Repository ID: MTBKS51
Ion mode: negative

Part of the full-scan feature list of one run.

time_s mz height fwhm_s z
182 116.926 1.7e1 13 -
182 174.877 4.1e0 4 -
183 126.880 2.0e0 3 -
183 372.035 5.1e1 5 -
183 223.062 1.1e1 2 -
183 172.829 6.1e0 4 -
183 121.020 2.0e0 4 -
184 638.170 3.0e0 4 -
184 199.843 2.0e0 6 -
185 132.870 6.1e0 4 -
185 164.903 3.0e0 4 -
185 408.040 5.0e1 3 -
185 138.053 3.1e0 4 -
186 103.917 9.1e0 3 -
186 100.934 5.8e0 3 -
186 145.932 4.1e0 4 -
187 170.830 5.1e0 3 -
187 306.074 1.3e1 3 -
188 534.961 1.8e1 3 -
188 358.033 5.1e0 3 -
188 424.051 2.7e1 4 -
188 152.893 1.7e1 3 -
188 727.215 4.1e0 4 -
189 386.052 1.3e1 5 -
189 521.965 1.2e1 4 -
189 178.979 4.1e0 5 -
190 671.236 3.1e1 3 -
190 379.051 2.4e1 3 -
190 113.027 1.2e1 3 -
190 365.100 1.1e1 2 -
190 101.023 2.2e1 3 -
192 373.034 2.8e1 3 -
192 401.996 1.3e1 3 -
192 152.010 4.9e1 4 -
192 190.926 5.1e0 5 -
192 115.915 5.1e0 7 -
193 109.026 1.9e1 3 -
193 385.980 1.9e1 3 -
193 611.167 1.0e1 3 -
193 287.060 2.5e1 3 -
194 371.092 4.6e1 2 -
194 411.913 1.3e1 4 -
194 135.042 7.8e0 4 -
194 358.014 6.1e0 3 -
194 134.863 4.8e0 5 -
195 323.124 1.4e1 4 -
195 161.897 6.1e0 4 -
195 102.948 1.2e1 10 -
196 193.047 9.2e0 5 -
196 611.129 7.1e0 3 -
196 123.905 3.0e0 5 -
198 104.928 6.1e0 3 -
198 813.209 6.1e0 2 -
198 768.124 7.1e0 4 -
199 132.860 3.2e0 4 -
199 180.061 2.0e0 4 -
199 116.926 2.5e1 9 -
200 118.993 4.1e0 5 -
200 427.968 2.0e0 3 -
200 146.937 1.2e1 5 -
201 134.987 6.5e0 5 -
201 168.834 4.1e0 4 -
203 170.827 1.4e1 5 -
204 943.149 4.2e1 2 -
204 247.838 2.8e1 4 -
204 345.904 2.7e1 2 -
204 194.923 2.1e1 3 -
204 1046.981 2.1e1 3 -
204 997.077 1.7e1 4 -
204 372.044 3.7e1 11 -
204 311.926 2.3e1 5 -
204 721.003 1.4e1 3 -
204 462.039 1.4e1 3 -
204 468.030 1.2e1 3 -
205 445.035 5.1e1 3 -
205 502.970 1.9e1 3 -
205 183.014 2.1e1 9 -
206 537.191 4.9e1 3 -
206 170.832 1.5e1 6 -
206 115.917 6.1e0 3 -
207 531.039 3.6e1 4 -
207 116.932 1.8e1 5 -
208 168.830 6.0e0 3 -
209 179.059 1.0e1 3 -
209 374.026 5.1e0 3 -
210 170.827 6.1e0 3 -
210 160.038 4.3e1 3 -
210 785.184 5.2e0 3 -
211 183.010 1.7e1 10 -
211 102.950 1.5e1 5 -
212 161.893 4.1e0 6 -
212 125.873 4.1e0 4 -
213 277.117 3.5e1 3 -
213 134.986 8.1e0 4 -
213 565.056 7.1e0 5 -
213 127.870 4.1e0 10 -
213 162.980 1.1e1 7 -
214 455.091 4.5e1 9 -
214 755.192 4.3e1 2 -
214 152.893 6.4e0 4 -
214 115.919 6.1e0 5 -
215 492.104 4.3e1 5 -
215 102.952 1.6e1 4 -
215 146.890 6.4e0 5 -
216 448.045 2.5e1 3 -
216 456.099 1.2e1 5 -
216 443.104 6.1e0 4 -
216 731.305 5.1e0 3 -
216 101.949 3.0e0 5 -
217 430.797 5.1e0 3 -
217 190.877 4.1e0 4 -
218 116.928 2.4e1 16 -
218 372.038 1.8e1 5 -
218 494.105 6.1e0 4 -
218 162.840 6.1e0 6 -
218 101.934 4.2e0 3 -
220 102.948 2.3e1 7 -
221 103.921 1.0e1 9 -
221 132.868 1.0e1 14 -
221 145.931 9.7e0 5 -
221 134.864 8.1e0 6 -
221 152.894 7.1e0 3 -
221 117.926 4.2e0 5 -
222 136.863 4.1e0 5 -
223 183.016 2.5e1 6 -
223 351.115 3.0e1 3 -
224 134.985 7.1e0 9 -
224 870.117 2.0e1 4 -
224 840.123 1.8e1 3 -
224 448.058 1.4e1 6 -
225 858.143 1.0e1 3 -
226 101.024 1.2e1 3 -
226 742.343 7.3e0 3 -
226 443.995 4.4e1 4 -
228 162.982 7.1e0 5 -
228 375.148 1.6e1 2 -
229 337.148 1.9e1 3 -
229 372.040 2.7e1 12 -
229 646.958 2.3e1 4 -
230 447.045 3.3e1 6 -
230 629.962 3.1e1 4 -
230 443.045 2.2e1 4 -
230 969.057 1.9e1 4 -
230 513.958 7.1e0 4 -
230 841.186 4.2e1 3 -
230 879.143 4.2e1 2 -
230 116.926 4.1e1 7 -
230 809.190 3.9e1 3 -
230 400.099 3.7e1 3 -
230 535.999 3.1e1 3 -
230 1310.177 2.4e1 2 -
230 892.120 9.1e0 4 -
231 179.070 5.2e1 2 -
231 862.115 5.0e1 5 -
231 484.033 3.5e1 5 -
231 237.072 3.3e1 3 -
231 522.002 2.8e1 4 -
231 535.041 2.4e1 4 -
231 897.119 1.5e1 4 -
231 132.869 1.3e1 3 -
231 115.920 8.1e0 4 -
231 502.070 3.8e1 4 -
231 584.960 1.3e1 7 -
232 582.190 1.2e1 2 -
235 557.006 3.3e1 3 -
235 879.176 2.9e1 3 -
235 978.125 2.3e1 3 -
235 290.982 1.8e1 4 -
235 997.071 1.0e1 2 -
236 495.050 3.3e1 4 -
236 152.891 1.6e1 4 -
236 434.213 1.5e1 3 -
236 573.990 1.3e1 3 -
236 525.037 5.2e1 5 -
236 483.067 5.0e1 4 -
236 695.112 1.2e1 4 -
237 651.089 2.1e1 4 -
237 611.142 9.1e0 4 -
237 676.028 7.1e0 4 -
238 785.203 3.1e1 2 -
238 164.045 5.2e1 3 -
239 809.122 4.5e1 2 -
239 183.013 2.3e1 10 -
239 611.149 2.0e1 3 -
239 607.160 2.2e1 3 -
239 121.029 2.1e1 3 -
239 600.951 1.2e1 4 -
239 305.963 1.0e1 3 -
240 667.175 4.8e1 6 -
240 209.036 1.6e1 4 -
241 489.117 8.9e0 4 -
242 486.115 4.7e1 4 -
242 487.123 4.3e1 4 -
242 161.043 2.4e1 4 -
242 747.237 8.6e0 4 -
242 634.050 6.1e0 5 -
242 207.029 1.5e1 4 -
243 390.128 3.0e1 4 -
243 102.949 1.9e1 24 -
243 991.369 1.5e1 3 -
